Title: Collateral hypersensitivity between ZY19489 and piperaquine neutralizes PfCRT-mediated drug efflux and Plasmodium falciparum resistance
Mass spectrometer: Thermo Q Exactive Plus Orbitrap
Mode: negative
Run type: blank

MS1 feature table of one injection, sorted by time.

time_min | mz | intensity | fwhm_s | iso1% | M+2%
18.50 | 429.208 | 5.7e4 | 3 | - | -
18.51 | 402.212 | 4.3e5 | 5 | 15 | -
18.51 | 453.444 | 2.5e5 | 8 | 29 | -
18.51 | 593.382 | 2.4e5 | 4 | 31 | -
18.51 | 252.124 | 2.0e5 | 11 | - | -
18.51 | 401.216 | 1.9e5 | 5 | - | -
18.51 | 417.156 | 1.9e5 | 5 | 22 | -
18.51 | 356.281 | 1.8e5 | 5 | - | -
18.51 | 321.183 | 1.7e5 | 8 | - | -
18.51 | 539.371 | 1.4e5 | 6 | - | -
18.51 | 271.167 | 1.3e5 | 5 | - | -
18.51 | 278.153 | 1.1e5 | 5 | - | -
18.51 | 511.376 | 1.0e5 | 6 | - | -
18.51 | 359.183 | 9.2e4 | 5 | - | -
18.51 | 430.204 | 9.0e4 | 4 | - | -
18.51 | 468.345 | 8.0e4 | 18 | - | -
18.51 | 339.193 | 7.7e4 | 9 | - | -
18.51 | 264.124 | 7.3e4 | 13 | - | -
18.51 | 360.201 | 6.9e4 | 6 | - | -
18.51 | 260.187 | 6.7e4 | 7 | - | -
18.51 | 495.326 | 6.6e4 | 3 | - | -
18.51 | 405.284 | 6.6e4 | 8 | - | -
18.51 | 521.360 | 6.5e4 | 6 | - | -
18.51 | 471.345 | 6.2e4 | 5 | - | -
18.51 | 301.250 | 6.1e4 | 111 | - | -
18.51 | 520.340 | 5.9e4 | 11 | - | -
18.51 | 554.382 | 5.8e4 | 12 | - | -
18.51 | 407.329 | 5.6e4 | 5 | - | -
18.51 | 487.339 | 5.6e4 | 7 | - | -
18.51 | 332.166 | 5.5e4 | 4 | - | -
18.52 | 369.277 | 2.8e5 | 7 | 23 | -
18.52 | 497.360 | 1.3e5 | 11 | - | -
18.52 | 340.177 | 1.1e5 | 43 | - | -
18.52 | 406.280 | 1.1e5 | 8 | - | -
18.53 | 328.286 | 2.2e5 | 6 | 20 | -
18.53 | 525.409 | 1.7e5 | 4 | 39 | -
18.53 | 539.424 | 9.5e4 | 3 | - | -
18.53 | 331.180 | 7.8e4 | 4 | - | -
18.53 | 594.413 | 6.0e4 | 5 | - | -
18.53 | 482.324 | 5.8e4 | 11 | - | -
